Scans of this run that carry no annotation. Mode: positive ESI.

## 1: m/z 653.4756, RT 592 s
top (>60%) | 653.4756,651.4604
mid (5-25%) | 317.2081,373.2357
low (<5%) | 318.2086,651.3712,374.2360,337.2695,335.2586,135.1185,583.3939,529.4053,299.2041

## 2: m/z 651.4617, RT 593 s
top (>60%) | 651.4608
mid (5-25%) | 317.2080,373.2361
low (<5%) | 318.2136,335.2601,337.2769,259.2046,333.2459,648.5015,336.2588,147.1168,374.2373,649.4512,241.1949,121.0999,135.1157,260.2086,277.2149,334.2454,649.5100,131.0873,107.0847,161.1331,351.2575,243.2073

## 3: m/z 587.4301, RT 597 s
top (>60%) | 587.4281
high (25-60%) | 275.1614
mid (5-25%) | 331.1867,313.2749
low (<5%) | 276.1655,332.1858,335.2573,235.1718,573.4607

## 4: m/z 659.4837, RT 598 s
top (>60%) | 659.4835
mid (5-25%) | 333.2037,349.1998,389.2316,592.4907
low (<5%) | 277.1755,657.4743,313.2772,656.4813,390.2332

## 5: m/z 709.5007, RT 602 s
top (>60%) | 709.5018
mid (5-25%) | 431.2762,691.4891,375.2509,357.2438,335.2609
low (<5%) | 692.4877,581.4643,432.2778

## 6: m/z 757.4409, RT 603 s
top (>60%) | 631.4337
high (25-60%) | 757.4422,632.4391,184.0726
mid (5-25%) | 633.4483,148.9947,741.4473,615.4387,593.4548,616.4321,465.2315,742.4169,628.4650,594.4562,167.0084,635.4631
low (<5%) | 634.4584,629.4596

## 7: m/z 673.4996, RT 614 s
top (>60%) | 673.5027
mid (5-25%) | 671.4901,333.2029,389.2290,334.2075
low (<5%) | 390.2331,670.4755,669.9777,341.3058

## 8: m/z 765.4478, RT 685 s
top (>60%) | 765.4451
mid (5-25%) | 323.1955,487.2231,465.2386
low (<5%) | 170.9779,324.1951,762.4764,466.2435,488.2192,636.4689,637.4802,431.1939,148.9954,763.4415,745.4782,638.4747,620.4716,636.4361

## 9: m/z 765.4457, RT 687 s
top (>60%) | 765.4450
mid (5-25%) | 323.1945,487.2206,465.2368
low (<5%) | 170.9785,488.2230,466.2430,324.2020,636.4674,101.0713,637.4772,762.4835,148.9980,431.1915,763.4896,211.0100,489.2249,746.4894,595.4755,763.4159,124.9394,635.4628

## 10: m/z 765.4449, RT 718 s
top (>60%) | 765.4454
mid (5-25%) | 323.1951,487.2194,465.2385,170.9800
low (<5%) | 466.2452,488.2228,324.1974,431.1935,124.9376,211.0093,459.1950,505.2273,487.1479

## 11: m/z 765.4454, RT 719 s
top (>60%) | 765.4451
mid (5-25%) | 323.1959,465.2383,487.2191,170.9799
low (<5%) | 488.2258,324.1979,466.2426,431.1927,505.2357,467.2455,211.0115,465.1608

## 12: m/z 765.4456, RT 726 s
top (>60%) | 765.4461
mid (5-25%) | 323.1959,487.2208,465.2377
low (<5%) | 170.9797,324.1994,488.2219,466.2395,431.1941,211.0097,124.9394

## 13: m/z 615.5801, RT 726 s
top (>60%) | 615.5809
low (<5%) | 489.3571

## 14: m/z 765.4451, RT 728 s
top (>60%) | 765.4452
mid (5-25%) | 323.1948,487.2201,465.2374,170.9787
low (<5%) | 324.1987,488.2226,466.2428,431.1927,467.2462,211.0095,505.2343,124.9369,489.2298

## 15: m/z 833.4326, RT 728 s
top (>60%) | 765.4448
high (25-60%) | 766.4492
mid (5-25%) | 767.4492,487.2203,323.1958
low (<5%) | 465.2404,226.9510,768.4484,170.9806

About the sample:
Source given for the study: food metagenome
Mass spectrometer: maXis
Preparation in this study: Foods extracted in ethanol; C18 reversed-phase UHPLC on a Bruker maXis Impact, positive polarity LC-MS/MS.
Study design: Untargeted LC-MS/MS metabolomics of simple and complex foods extracted in ethanol, part of a global food survey (plate 1). Samples were run at different dilutions alongside solvent blanks and standard mixes.
Material: food
Method: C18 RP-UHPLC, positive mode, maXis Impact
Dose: 10x dilution
Extract: ethanol
Title: FOOD Project - Plate 1
